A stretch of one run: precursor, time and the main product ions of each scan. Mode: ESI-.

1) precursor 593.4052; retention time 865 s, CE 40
mz:76.9010 ab:405
mz:78.9592 ab:521
mz:142.9259 ab:572
mz:178.0332 ab:409
mz:302.2957 ab:1000
mz:318.8683 ab:423
mz:370.2878 ab:543
mz:548.4686 ab:438

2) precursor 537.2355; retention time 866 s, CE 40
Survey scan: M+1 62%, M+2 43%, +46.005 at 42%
mz:78.9593 ab:771
mz:142.9265 ab:698
mz:286.1582 ab:465
mz:302.2751 ab:1000
mz:478.0219 ab:488
mz:519.2241 ab:854

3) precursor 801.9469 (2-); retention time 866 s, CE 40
mz:144.5543 ab:359
mz:149.1281 ab:447
mz:175.2009 ab:312
mz:188.3533 ab:326
mz:206.2713 ab:284
mz:302.3047 ab:1000
mz:742.5303 ab:431
mz:1085.8539 ab:440

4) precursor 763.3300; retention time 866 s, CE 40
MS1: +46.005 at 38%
mz:78.9591 ab:332
mz:94.9774 ab:321
mz:274.8808 ab:890
mz:295.0223 ab:258
mz:302.2842 ab:1000
mz:501.0996 ab:352
mz:589.5190 ab:314

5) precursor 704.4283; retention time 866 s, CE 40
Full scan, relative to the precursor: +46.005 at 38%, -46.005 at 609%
mz:73.0639 ab:242
mz:78.9591 ab:278
mz:302.2876 ab:1000
mz:410.2329 ab:289
mz:434.3092 ab:273
mz:527.3282 ab:238

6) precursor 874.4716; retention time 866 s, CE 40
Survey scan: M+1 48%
mz:78.9593 ab:707
mz:302.2791 ab:1000
mz:302.3140 ab:561
mz:364.8038 ab:458

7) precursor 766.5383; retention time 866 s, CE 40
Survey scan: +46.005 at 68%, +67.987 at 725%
mz:78.9592 ab:211
mz:81.0615 ab:173
mz:123.8738 ab:193
mz:255.2352 ab:313
mz:302.2936 ab:1000
mz:303.2339 ab:646
mz:647.0781 ab:194

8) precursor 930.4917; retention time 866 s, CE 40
mz:110.9869 ab:288
mz:150.0406 ab:263
mz:172.9331 ab:301
mz:255.8848 ab:248
mz:302.2797 ab:1000
mz:559.3668 ab:287

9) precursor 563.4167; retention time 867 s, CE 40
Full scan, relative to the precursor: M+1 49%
mz:62.9731 ab:264
mz:78.9593 ab:368
mz:129.8948 ab:262
mz:129.9710 ab:257
mz:142.9252 ab:569
mz:208.8348 ab:336
mz:219.9975 ab:319
mz:227.2015 ab:1000
mz:302.2975 ab:620
mz:304.0235 ab:333
mz:321.9323 ab:310

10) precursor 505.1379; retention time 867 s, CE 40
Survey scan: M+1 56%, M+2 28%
mz:77.9219 ab:153
mz:99.9262 ab:154
mz:142.9257 ab:225
mz:176.1775 ab:145
mz:218.0772 ab:149
mz:279.2338 ab:164
mz:280.2381 ab:235
mz:302.3043 ab:467
mz:327.1885 ab:145
mz:476.3665 ab:150
mz:505.1381 ab:1000

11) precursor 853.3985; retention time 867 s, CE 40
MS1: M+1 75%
mz:78.9585 ab:214
mz:203.9307 ab:222
mz:238.8857 ab:223
mz:265.1327 ab:203
mz:302.2629 ab:396
mz:302.3037 ab:1000
mz:318.2699 ab:188
mz:463.3971 ab:213
mz:778.7104 ab:236

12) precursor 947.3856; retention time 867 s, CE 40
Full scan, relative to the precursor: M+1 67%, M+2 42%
mz:67.9043 ab:297
mz:78.9590 ab:1000
mz:79.9634 ab:252
mz:80.9556 ab:292
mz:95.1251 ab:287
mz:101.0661 ab:258
mz:252.9008 ab:282
mz:301.3400 ab:293
mz:302.2781 ab:485
mz:302.3134 ab:448
mz:625.1779 ab:844
mz:792.1593 ab:318

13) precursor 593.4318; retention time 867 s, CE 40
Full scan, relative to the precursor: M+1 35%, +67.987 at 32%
mz:78.9592 ab:607
mz:108.1492 ab:338
mz:131.9521 ab:276
mz:204.8026 ab:323
mz:302.2852 ab:1000
mz:321.3829 ab:302
mz:419.2326 ab:338
mz:445.7313 ab:363

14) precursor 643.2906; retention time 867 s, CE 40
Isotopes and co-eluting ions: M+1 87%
mz:78.9593 ab:400
mz:79.8963 ab:251
mz:152.9963 ab:384
mz:302.2938 ab:1000
mz:324.2651 ab:250
mz:643.2830 ab:418

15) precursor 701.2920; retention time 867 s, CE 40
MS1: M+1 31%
mz:60.0743 ab:357
mz:75.9594 ab:422
mz:78.9591 ab:458
mz:116.9809 ab:382
mz:208.8739 ab:447
mz:245.8309 ab:508
mz:302.3022 ab:860
mz:476.7488 ab:445
mz:619.2901 ab:1000
mz:636.5924 ab:440
mz:694.5698 ab:401

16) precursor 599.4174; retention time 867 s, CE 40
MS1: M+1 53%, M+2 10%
mz:73.0692 ab:190
mz:78.9591 ab:519
mz:129.9027 ab:193
mz:277.2177 ab:1000
mz:302.2702 ab:380
mz:302.3120 ab:396

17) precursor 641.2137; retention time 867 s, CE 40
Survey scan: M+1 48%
mz:73.0684 ab:165
mz:75.9619 ab:176
mz:78.9593 ab:1000
mz:178.0657 ab:191
mz:196.0388 ab:498
mz:214.0488 ab:227
mz:249.1214 ab:187
mz:302.2679 ab:356
mz:302.3108 ab:509
mz:330.1125 ab:189
mz:397.1728 ab:458
mz:439.0001 ab:182
mz:523.3452 ab:174

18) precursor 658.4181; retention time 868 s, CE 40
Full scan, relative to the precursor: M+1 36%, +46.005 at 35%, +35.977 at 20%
mz:78.9598 ab:476
mz:110.0468 ab:456
mz:170.0535 ab:427
mz:191.1037 ab:421
mz:302.3101 ab:941
mz:530.3695 ab:504
mz:658.4174 ab:1000

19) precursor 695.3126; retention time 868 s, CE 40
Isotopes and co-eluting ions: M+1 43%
mz:59.0138 ab:989
mz:280.2335 ab:258
mz:298.9785 ab:242
mz:302.2812 ab:1000
mz:302.3217 ab:438
mz:695.3113 ab:557

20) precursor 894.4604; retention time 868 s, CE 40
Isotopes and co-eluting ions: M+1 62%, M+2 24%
mz:72.9050 ab:233
mz:78.9592 ab:395
mz:93.1094 ab:241
mz:152.9958 ab:936
mz:161.9635 ab:251
mz:302.2665 ab:401
mz:302.3090 ab:1000
mz:394.8701 ab:274
mz:440.3743 ab:265
mz:481.2386 ab:437
mz:517.8731 ab:267
mz:568.2692 ab:274
mz:573.1838 ab:293

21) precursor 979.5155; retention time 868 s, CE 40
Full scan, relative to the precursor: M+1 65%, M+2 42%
mz:79.9578 ab:351
mz:263.9952 ab:194
mz:302.3105 ab:413
mz:325.1579 ab:215
mz:410.2375 ab:1000

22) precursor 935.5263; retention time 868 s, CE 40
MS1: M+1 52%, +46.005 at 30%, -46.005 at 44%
mz:69.9191 ab:272
mz:111.9885 ab:276
mz:298.8327 ab:302
mz:302.2775 ab:1000
mz:302.3188 ab:516
mz:410.2396 ab:541
mz:784.6646 ab:401

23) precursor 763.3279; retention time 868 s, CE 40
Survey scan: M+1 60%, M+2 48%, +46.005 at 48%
mz:72.9327 ab:266
mz:237.0134 ab:346
mz:258.3224 ab:265
mz:273.2072 ab:267
mz:274.8824 ab:800
mz:302.2968 ab:1000
mz:464.4448 ab:308
mz:501.0943 ab:587

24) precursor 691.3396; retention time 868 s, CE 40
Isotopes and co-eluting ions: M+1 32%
mz:302.2730 ab:1000
mz:302.3140 ab:995
mz:316.0330 ab:512
mz:400.1913 ab:561
mz:665.8918 ab:568
mz:686.0828 ab:476
mz:691.3371 ab:926

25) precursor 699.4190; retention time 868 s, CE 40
mz:115.9210 ab:819
mz:130.9438 ab:292
mz:221.7712 ab:263
mz:302.2595 ab:383
mz:302.2999 ab:1000
mz:395.1706 ab:308
mz:577.2319 ab:246

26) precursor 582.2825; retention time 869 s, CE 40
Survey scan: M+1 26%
mz:78.9594 ab:551
mz:152.9965 ab:310
mz:196.0381 ab:210
mz:300.9643 ab:180
mz:302.2704 ab:405
mz:302.3114 ab:597
mz:303.2333 ab:737
mz:360.4455 ab:185
mz:500.2804 ab:1000
mz:500.3515 ab:217
mz:505.6728 ab:193

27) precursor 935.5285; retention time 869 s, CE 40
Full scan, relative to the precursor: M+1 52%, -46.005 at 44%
mz:126.1065 ab:314
mz:198.8592 ab:353
mz:229.1564 ab:358
mz:302.2705 ab:414
mz:302.3056 ab:1000
mz:327.1571 ab:325
mz:425.1718 ab:394
mz:826.9012 ab:357

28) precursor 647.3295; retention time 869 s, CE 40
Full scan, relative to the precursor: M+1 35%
mz:302.2910 ab:1000
mz:544.7679 ab:318
mz:546.9167 ab:310
mz:647.3297 ab:491

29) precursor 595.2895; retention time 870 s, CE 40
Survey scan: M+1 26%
mz:54.9530 ab:263
mz:73.0699 ab:291
mz:78.9592 ab:855
mz:87.0526 ab:284
mz:228.1918 ab:265
mz:279.2356 ab:457
mz:302.2907 ab:821
mz:375.2048 ab:291
mz:471.0499 ab:334
mz:518.8983 ab:320
mz:595.2865 ab:1000

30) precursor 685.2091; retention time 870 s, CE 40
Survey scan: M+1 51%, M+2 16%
mz:78.9594 ab:625
mz:148.0551 ab:250
mz:156.9594 ab:240
mz:302.3015 ab:1000
mz:319.8775 ab:260
mz:382.1587 ab:486
mz:383.1595 ab:366
mz:529.6073 ab:294
mz:627.1843 ab:361
mz:627.3858 ab:779

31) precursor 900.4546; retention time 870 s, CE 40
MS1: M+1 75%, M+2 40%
mz:68.1321 ab:385
mz:71.2243 ab:377
mz:81.1304 ab:414
mz:82.3316 ab:382
mz:167.3290 ab:449
mz:176.3177 ab:460
mz:226.1512 ab:385
mz:302.2980 ab:1000
mz:311.9863 ab:381

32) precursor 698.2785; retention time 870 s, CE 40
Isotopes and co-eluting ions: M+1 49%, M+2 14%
mz:104.0370 ab:108
mz:115.9211 ab:1000
mz:130.9448 ab:512
mz:175.9805 ab:108
mz:302.2740 ab:241
mz:302.3147 ab:194
mz:303.8931 ab:111
mz:693.1970 ab:103

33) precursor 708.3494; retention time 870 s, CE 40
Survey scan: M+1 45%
mz:59.0140 ab:868
mz:118.0474 ab:256
mz:141.0173 ab:522
mz:172.9441 ab:270
mz:302.2987 ab:1000
mz:513.1568 ab:272

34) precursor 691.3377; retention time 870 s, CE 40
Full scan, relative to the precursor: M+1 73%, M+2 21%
mz:302.3011 ab:1000
mz:314.8810 ab:382
mz:362.8981 ab:389
mz:412.9884 ab:427
mz:691.3398 ab:939

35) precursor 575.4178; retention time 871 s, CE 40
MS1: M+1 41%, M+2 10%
mz:65.0054 ab:57
mz:69.0586 ab:55
mz:74.0979 ab:51
mz:165.9642 ab:53
mz:253.2184 ab:1000
mz:253.2463 ab:102
mz:302.2846 ab:98

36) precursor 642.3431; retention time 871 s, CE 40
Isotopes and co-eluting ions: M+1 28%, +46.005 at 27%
mz:67.0245 ab:331
mz:78.9595 ab:837
mz:172.9463 ab:463
mz:225.1179 ab:326
mz:302.2818 ab:1000
mz:338.7312 ab:349

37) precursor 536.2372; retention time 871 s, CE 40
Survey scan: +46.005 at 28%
mz:205.2410 ab:286
mz:209.2045 ab:340
mz:232.9352 ab:290
mz:243.2914 ab:296
mz:272.1096 ab:272
mz:302.2840 ab:1000
mz:518.2283 ab:442

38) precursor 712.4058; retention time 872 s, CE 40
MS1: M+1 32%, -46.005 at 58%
mz:78.9595 ab:264
mz:182.0271 ab:286
mz:255.2345 ab:816
mz:282.1365 ab:247
mz:302.2892 ab:1000

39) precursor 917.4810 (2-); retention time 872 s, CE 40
mz:126.0565 ab:40
mz:138.0563 ab:21
mz:142.0516 ab:38
mz:150.0564 ab:15
mz:154.0515 ab:39
mz:168.0674 ab:23
mz:170.0461 ab:14
mz:290.0887 ab:206
mz:291.0920 ab:14
mz:302.2992 ab:22
mz:308.2950 ab:16
mz:917.4810 ab:1000
mz:1544.8699 ab:140
mz:1545.8649 ab:73

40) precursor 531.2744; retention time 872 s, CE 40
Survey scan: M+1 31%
mz:78.9593 ab:306
mz:152.9959 ab:482
mz:285.7163 ab:127
mz:302.3065 ab:337
mz:303.2328 ab:1000
mz:305.2416 ab:137
mz:318.2750 ab:137
mz:480.2043 ab:145
mz:531.2667 ab:742

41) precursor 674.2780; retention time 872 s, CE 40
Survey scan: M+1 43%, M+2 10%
mz:115.9212 ab:1000
mz:130.9451 ab:442
mz:282.9274 ab:86
mz:302.2718 ab:152
mz:302.3068 ab:214
mz:328.8078 ab:89
mz:523.3071 ab:106

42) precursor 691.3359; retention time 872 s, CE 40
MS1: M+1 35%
mz:78.9591 ab:466
mz:170.1267 ab:313
mz:199.8586 ab:347
mz:302.2885 ab:1000
mz:421.1194 ab:515
mz:442.1059 ab:348
mz:647.8044 ab:357
mz:691.3317 ab:631

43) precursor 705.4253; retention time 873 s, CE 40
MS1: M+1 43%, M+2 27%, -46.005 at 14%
mz:179.0176 ab:289
mz:302.2867 ab:1000
mz:321.0064 ab:260
mz:336.0692 ab:267
mz:629.3040 ab:260
mz:705.4150 ab:431

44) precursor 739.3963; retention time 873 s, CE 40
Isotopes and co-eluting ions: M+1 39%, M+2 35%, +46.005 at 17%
mz:97.8694 ab:272
mz:302.3043 ab:1000
mz:320.9264 ab:284
mz:413.4872 ab:316
mz:450.8556 ab:280
mz:535.4130 ab:296

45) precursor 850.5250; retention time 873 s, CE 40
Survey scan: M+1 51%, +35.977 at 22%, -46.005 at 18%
mz:78.9597 ab:913
mz:120.8579 ab:776
mz:234.7896 ab:597
mz:283.2658 ab:973
mz:302.2693 ab:884
mz:302.3039 ab:1000
mz:824.8427 ab:722

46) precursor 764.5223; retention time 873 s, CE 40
mz:78.9587 ab:434
mz:126.9700 ab:340
mz:149.1916 ab:404
mz:208.8550 ab:366
mz:228.7879 ab:367
mz:255.2337 ab:682
mz:274.8789 ab:404
mz:302.2681 ab:384
mz:302.3026 ab:1000

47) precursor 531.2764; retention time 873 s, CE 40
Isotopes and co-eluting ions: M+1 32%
mz:172.9302 ab:275
mz:302.2848 ab:1000
mz:302.3214 ab:330
mz:303.2322 ab:321
mz:531.2687 ab:479

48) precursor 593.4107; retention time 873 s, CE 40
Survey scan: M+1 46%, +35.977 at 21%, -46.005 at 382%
mz:80.9555 ab:286
mz:97.0584 ab:270
mz:112.9125 ab:271
mz:155.9845 ab:286
mz:302.2881 ab:1000
mz:347.7646 ab:290
mz:354.7758 ab:320
mz:504.5823 ab:259

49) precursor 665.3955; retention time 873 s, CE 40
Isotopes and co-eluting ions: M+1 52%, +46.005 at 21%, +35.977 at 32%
mz:80.0377 ab:418
mz:302.2794 ab:1000
mz:388.0573 ab:535
mz:537.1423 ab:518
mz:615.9945 ab:476
mz:651.3921 ab:458

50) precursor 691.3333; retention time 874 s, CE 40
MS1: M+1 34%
mz:85.0920 ab:414
mz:101.1319 ab:448
mz:106.9982 ab:355
mz:116.9283 ab:563
mz:134.9220 ab:372
mz:265.1524 ab:390
mz:302.2679 ab:836
mz:302.3068 ab:1000
mz:421.1173 ab:401
mz:691.3304 ab:572

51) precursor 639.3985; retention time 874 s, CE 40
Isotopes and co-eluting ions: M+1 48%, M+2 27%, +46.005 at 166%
mz:208.0725 ab:35
mz:302.2967 ab:149
mz:363.1507 ab:271
mz:395.1753 ab:1000
mz:639.3960 ab:302

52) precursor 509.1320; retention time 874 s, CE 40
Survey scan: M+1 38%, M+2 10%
mz:101.1285 ab:90
mz:116.9291 ab:1000
mz:162.8243 ab:104
mz:302.2727 ab:212
mz:302.3095 ab:181
mz:323.8403 ab:96
mz:353.6564 ab:110
mz:366.1252 ab:105

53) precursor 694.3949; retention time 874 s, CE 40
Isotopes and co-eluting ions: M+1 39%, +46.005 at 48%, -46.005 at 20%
mz:141.8896 ab:252
mz:202.9599 ab:252
mz:255.2331 ab:622
mz:259.0063 ab:313
mz:302.2792 ab:1000
mz:538.6465 ab:312
mz:620.3531 ab:326

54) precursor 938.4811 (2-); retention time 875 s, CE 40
mz:172.9158 ab:189
mz:208.8085 ab:298
mz:302.2956 ab:511
mz:938.4813 ab:1000
mz:1639.6278 ab:264

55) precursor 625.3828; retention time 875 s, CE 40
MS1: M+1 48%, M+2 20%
mz:78.9590 ab:16
mz:210.9555 ab:61
mz:220.9769 ab:15
mz:302.2766 ab:26
mz:302.3108 ab:25
mz:363.1494 ab:335
mz:365.1281 ab:64
mz:381.1026 ab:22
mz:381.1601 ab:1000
mz:381.2172 ab:26
mz:459.8542 ab:16
mz:584.4353 ab:15
mz:609.3502 ab:38
mz:625.3822 ab:239

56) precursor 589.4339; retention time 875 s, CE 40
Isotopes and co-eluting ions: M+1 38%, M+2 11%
mz:68.9561 ab:45
mz:146.8289 ab:41
mz:150.0615 ab:43
mz:152.9954 ab:48
mz:253.2180 ab:1000
mz:302.2804 ab:100
mz:529.3111 ab:47
mz:559.0334 ab:62

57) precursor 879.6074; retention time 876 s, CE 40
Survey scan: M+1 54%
mz:73.0080 ab:377
mz:207.7611 ab:417
mz:208.8163 ab:408
mz:302.2900 ab:1000
mz:355.2861 ab:405
mz:363.1489 ab:431
mz:381.1595 ab:865
mz:509.2549 ab:430
mz:625.3849 ab:652
mz:859.1028 ab:397

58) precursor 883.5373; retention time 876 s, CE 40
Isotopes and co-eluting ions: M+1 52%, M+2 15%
mz:78.9592 ab:827
mz:241.0101 ab:258
mz:281.2484 ab:367
mz:302.2820 ab:727
mz:375.0892 ab:221
mz:883.5445 ab:1000

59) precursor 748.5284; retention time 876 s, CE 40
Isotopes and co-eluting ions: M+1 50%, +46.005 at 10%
mz:52.0124 ab:163
mz:56.0412 ab:171
mz:78.9595 ab:499
mz:101.1363 ab:240
mz:253.2167 ab:395
mz:255.2347 ab:778
mz:283.2443 ab:399
mz:302.2811 ab:470
mz:327.2337 ab:1000
mz:352.1823 ab:177
mz:438.3018 ab:280
mz:480.3073 ab:321
mz:551.4843 ab:206
mz:748.5201 ab:622

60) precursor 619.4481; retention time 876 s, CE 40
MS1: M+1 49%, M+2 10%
mz:55.9463 ab:213
mz:59.0139 ab:654
mz:63.0472 ab:219
mz:105.1142 ab:208
mz:118.9741 ab:203
mz:163.9225 ab:208
mz:176.8625 ab:219
mz:297.2447 ab:1000
mz:302.2822 ab:604
mz:529.4703 ab:291

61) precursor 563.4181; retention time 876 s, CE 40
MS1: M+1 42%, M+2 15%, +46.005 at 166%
mz:78.9594 ab:81
mz:79.0801 ab:60
mz:142.9251 ab:106
mz:212.1485 ab:80
mz:241.2178 ab:1000
mz:302.2846 ab:230
mz:321.6564 ab:81

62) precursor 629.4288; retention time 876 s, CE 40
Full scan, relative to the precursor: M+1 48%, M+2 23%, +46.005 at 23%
mz:223.1699 ab:135
mz:241.9319 ab:133
mz:302.2739 ab:263
mz:302.3108 ab:283
mz:307.2280 ab:1000
mz:331.4082 ab:138
mz:385.1577 ab:140
mz:582.2610 ab:176

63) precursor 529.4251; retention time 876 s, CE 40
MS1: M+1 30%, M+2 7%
mz:68.0529 ab:333
mz:78.9593 ab:372
mz:253.2195 ab:632
mz:302.2735 ab:732
mz:302.3127 ab:650
mz:304.2365 ab:1000
mz:376.2127 ab:441
mz:395.2628 ab:398
mz:400.1817 ab:407
mz:482.0943 ab:436

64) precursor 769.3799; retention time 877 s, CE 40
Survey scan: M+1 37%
mz:75.8932 ab:405
mz:86.1032 ab:390
mz:116.9292 ab:1000
mz:219.0049 ab:532
mz:302.2712 ab:468
mz:302.3060 ab:772
mz:316.7203 ab:399
mz:415.1323 ab:509

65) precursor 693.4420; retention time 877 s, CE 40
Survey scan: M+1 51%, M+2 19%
mz:51.0541 ab:105
mz:120.9771 ab:359
mz:138.9875 ab:123
mz:283.2416 ab:206
mz:289.1909 ab:135
mz:299.6982 ab:130
mz:302.3069 ab:281
mz:327.2319 ab:541
mz:365.1998 ab:1000
mz:439.0201 ab:132
mz:505.8293 ab:119

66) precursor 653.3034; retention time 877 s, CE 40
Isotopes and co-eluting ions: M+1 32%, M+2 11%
mz:78.9592 ab:1000
mz:302.2750 ab:196
mz:331.0263 ab:103
mz:409.1899 ab:251
mz:653.3016 ab:681

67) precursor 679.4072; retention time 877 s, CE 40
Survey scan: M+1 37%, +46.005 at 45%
mz:183.0126 ab:389
mz:213.1187 ab:272
mz:302.3077 ab:738
mz:307.6989 ab:332
mz:339.1995 ab:1000
mz:370.0049 ab:244
mz:388.9182 ab:265
mz:413.8274 ab:260
mz:470.2319 ab:307
mz:599.9139 ab:289
mz:612.4960 ab:280
mz:677.1005 ab:278

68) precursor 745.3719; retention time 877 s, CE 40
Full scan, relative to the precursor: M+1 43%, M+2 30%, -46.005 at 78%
mz:140.0332 ab:488
mz:249.9044 ab:494
mz:302.2770 ab:1000
mz:302.3129 ab:539
mz:305.7870 ab:529
mz:380.8211 ab:492
mz:460.4744 ab:474
mz:685.3433 ab:874

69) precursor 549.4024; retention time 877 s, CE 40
mz:55.8913 ab:107
mz:142.9255 ab:325
mz:149.1325 ab:90
mz:302.2828 ab:256
mz:303.1809 ab:141
mz:304.1869 ab:108
mz:429.8320 ab:101
mz:549.4058 ab:1000

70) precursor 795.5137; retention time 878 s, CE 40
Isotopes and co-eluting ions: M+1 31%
mz:78.9593 ab:643
mz:101.1378 ab:500
mz:116.9291 ab:680
mz:147.0455 ab:448
mz:281.2507 ab:889
mz:302.2786 ab:1000
mz:302.3115 ab:806
mz:303.2356 ab:606
mz:329.1984 ab:528

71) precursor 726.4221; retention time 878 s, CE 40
mz:57.8922 ab:152
mz:78.9594 ab:230
mz:151.8528 ab:165
mz:179.9386 ab:181
mz:192.9775 ab:140
mz:200.8294 ab:157
mz:213.0033 ab:160
mz:255.2340 ab:295
mz:258.1094 ab:151
mz:281.2507 ab:1000
mz:302.2670 ab:239
mz:302.3072 ab:432

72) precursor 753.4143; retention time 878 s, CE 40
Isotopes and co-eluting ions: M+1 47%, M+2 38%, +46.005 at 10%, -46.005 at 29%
mz:68.8868 ab:180
mz:174.8855 ab:215
mz:215.0434 ab:180
mz:302.2914 ab:1000
mz:339.2010 ab:374
mz:340.9624 ab:217
mz:509.1826 ab:325
mz:522.6768 ab:199

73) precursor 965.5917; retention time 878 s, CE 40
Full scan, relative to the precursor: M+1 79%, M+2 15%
mz:80.0455 ab:86
mz:146.9741 ab:90
mz:169.0076 ab:99
mz:183.0129 ab:401
mz:279.8762 ab:98
mz:302.2867 ab:342
mz:339.2014 ab:1000
mz:363.0378 ab:92
mz:721.3885 ab:108

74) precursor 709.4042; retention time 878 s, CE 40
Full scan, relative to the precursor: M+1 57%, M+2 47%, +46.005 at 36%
mz:55.9968 ab:129
mz:66.0682 ab:150
mz:153.9241 ab:133
mz:171.7870 ab:166
mz:171.8042 ab:158
mz:302.2751 ab:385
mz:302.3149 ab:231
mz:390.3681 ab:184
mz:465.1813 ab:1000
mz:571.1763 ab:159

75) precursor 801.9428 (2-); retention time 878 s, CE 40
mz:223.2337 ab:170
mz:253.2179 ab:1000
mz:255.2342 ab:490
mz:302.2808 ab:507
mz:382.1626 ab:199
mz:452.2826 ab:307
mz:742.5460 ab:288
mz:769.3778 ab:211
mz:1333.0066 ab:195
mz:1544.8745 ab:260
mz:1545.8866 ab:197

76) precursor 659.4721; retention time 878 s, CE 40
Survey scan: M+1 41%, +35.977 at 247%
mz:90.9506 ab:285
mz:174.0569 ab:392
mz:273.8878 ab:363
mz:302.2977 ab:1000

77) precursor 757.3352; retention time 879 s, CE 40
mz:78.9592 ab:284
mz:115.9211 ab:1000
mz:130.9447 ab:296
mz:292.7926 ab:209
mz:302.3022 ab:800
mz:404.3323 ab:232
mz:420.3947 ab:213
mz:434.4248 ab:221
mz:525.0968 ab:212
mz:657.1270 ab:252

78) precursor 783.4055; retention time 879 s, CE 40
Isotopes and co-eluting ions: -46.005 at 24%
mz:80.9644 ab:231
mz:84.9903 ab:235
mz:116.9291 ab:410
mz:183.0127 ab:505
mz:216.9905 ab:283
mz:302.2784 ab:587
mz:302.3116 ab:358
mz:339.1994 ab:808
mz:765.3859 ab:1000

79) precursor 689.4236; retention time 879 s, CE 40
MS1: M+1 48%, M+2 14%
mz:85.0047 ab:13
mz:183.0127 ab:229
mz:204.7961 ab:16
mz:281.9577 ab:15
mz:301.8232 ab:14
mz:302.2714 ab:28
mz:302.3101 ab:25
mz:339.2005 ab:1000
mz:354.1390 ab:16

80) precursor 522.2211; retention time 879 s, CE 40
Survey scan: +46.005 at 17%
mz:68.9299 ab:89
mz:78.9593 ab:380
mz:116.9292 ab:170
mz:139.0230 ab:108
mz:152.9960 ab:1000
mz:277.9978 ab:226
mz:302.2845 ab:385
mz:390.1960 ab:140
mz:391.1965 ab:199
mz:409.2087 ab:211
mz:435.2505 ab:150
mz:504.2111 ab:933

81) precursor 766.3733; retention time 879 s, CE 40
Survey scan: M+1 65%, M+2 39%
mz:54.0153 ab:239
mz:54.9171 ab:279
mz:78.9594 ab:249
mz:302.2909 ab:1000
mz:303.2340 ab:500
mz:321.1941 ab:363
mz:438.2013 ab:311
mz:456.1357 ab:332

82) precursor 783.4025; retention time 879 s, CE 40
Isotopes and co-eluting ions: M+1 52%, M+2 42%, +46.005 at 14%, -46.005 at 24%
mz:73.0739 ab:184
mz:116.9286 ab:451
mz:133.8969 ab:179
mz:173.8624 ab:246
mz:248.8823 ab:203
mz:256.9132 ab:244
mz:294.7549 ab:195
mz:302.3011 ab:1000
mz:339.1995 ab:558
mz:372.3566 ab:271
mz:724.3878 ab:231
mz:765.3870 ab:767
mz:778.2968 ab:220

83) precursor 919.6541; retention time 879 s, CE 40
mz:87.0089 ab:541
mz:161.8732 ab:329
mz:170.8832 ab:337
mz:302.2991 ab:1000
mz:582.0192 ab:446
mz:591.4113 ab:385
mz:722.2022 ab:404
mz:899.6328 ab:352

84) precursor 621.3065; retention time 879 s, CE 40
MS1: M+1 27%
mz:61.9747 ab:282
mz:74.9725 ab:227
mz:78.9594 ab:590
mz:145.0634 ab:282
mz:152.9959 ab:522
mz:302.2995 ab:813
mz:332.3800 ab:325
mz:621.3026 ab:1000

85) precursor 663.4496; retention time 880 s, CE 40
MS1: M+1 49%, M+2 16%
mz:59.0140 ab:88
mz:125.0159 ab:46
mz:234.1773 ab:44
mz:262.9360 ab:48
mz:283.2433 ab:449
mz:302.2959 ab:240
mz:327.2337 ab:1000
mz:592.1205 ab:51

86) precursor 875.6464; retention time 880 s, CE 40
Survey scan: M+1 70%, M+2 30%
mz:153.1599 ab:44
mz:229.1957 ab:68
mz:283.2444 ab:449
mz:287.7223 ab:50
mz:302.2716 ab:126
mz:302.3137 ab:100
mz:327.2334 ab:1000
mz:525.6943 ab:49

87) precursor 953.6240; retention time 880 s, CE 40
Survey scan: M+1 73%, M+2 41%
mz:78.9592 ab:77
mz:208.9794 ab:46
mz:210.9566 ab:74
mz:225.0269 ab:44
mz:302.2770 ab:55
mz:302.3080 ab:59
mz:327.2325 ab:132
mz:363.1505 ab:335
mz:365.1270 ab:82
mz:381.1598 ab:1000
mz:496.0078 ab:51
mz:558.0131 ab:45
mz:625.1945 ab:64
mz:625.3812 ab:862

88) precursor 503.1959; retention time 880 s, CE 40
mz:59.0140 ab:847
mz:78.9593 ab:203
mz:175.0235 ab:575
mz:283.2449 ab:435
mz:302.3003 ab:446
mz:305.2490 ab:240
mz:306.2530 ab:574
mz:327.2334 ab:934
mz:382.8293 ab:171
mz:503.1953 ab:1000

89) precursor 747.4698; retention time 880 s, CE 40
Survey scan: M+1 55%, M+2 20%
mz:59.0140 ab:159
mz:76.9736 ab:129
mz:119.1581 ab:131
mz:186.8530 ab:129
mz:199.8209 ab:122
mz:283.2441 ab:379
mz:302.2996 ab:257
mz:327.2335 ab:1000
mz:349.9121 ab:140
mz:437.2378 ab:211
mz:457.2329 ab:132
mz:660.7184 ab:125
mz:687.3474 ab:169

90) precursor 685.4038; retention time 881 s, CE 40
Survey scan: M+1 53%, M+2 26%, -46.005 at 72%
mz:78.9592 ab:62
mz:280.0913 ab:65
mz:302.2774 ab:105
mz:302.3160 ab:127
mz:363.1483 ab:230
mz:365.1270 ab:72
mz:381.1595 ab:1000
mz:423.1115 ab:64
mz:459.1424 ab:71
mz:510.2642 ab:60
mz:625.3824 ab:521

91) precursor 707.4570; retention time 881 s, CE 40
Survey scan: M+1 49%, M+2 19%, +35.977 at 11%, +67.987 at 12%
mz:82.0435 ab:225
mz:96.1239 ab:236
mz:133.1006 ab:278
mz:133.9968 ab:264
mz:134.9927 ab:997
mz:153.0045 ab:286
mz:283.2440 ab:518
mz:302.2699 ab:435
mz:302.3098 ab:479
mz:327.2327 ab:1000
mz:339.2023 ab:303
mz:365.1985 ab:543
mz:379.2164 ab:865

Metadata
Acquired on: Thermo Q Exactive HF hybrid Orbitrap
Preparation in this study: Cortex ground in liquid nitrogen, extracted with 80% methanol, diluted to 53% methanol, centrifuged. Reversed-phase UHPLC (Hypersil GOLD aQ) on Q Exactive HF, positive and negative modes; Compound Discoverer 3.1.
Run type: pooled QC
Sample: material: Brain cortex; chromatography: Reversed phase; Thermo Hypersil GOLD aQ (100 x 2.1mm,1.9um)
Project: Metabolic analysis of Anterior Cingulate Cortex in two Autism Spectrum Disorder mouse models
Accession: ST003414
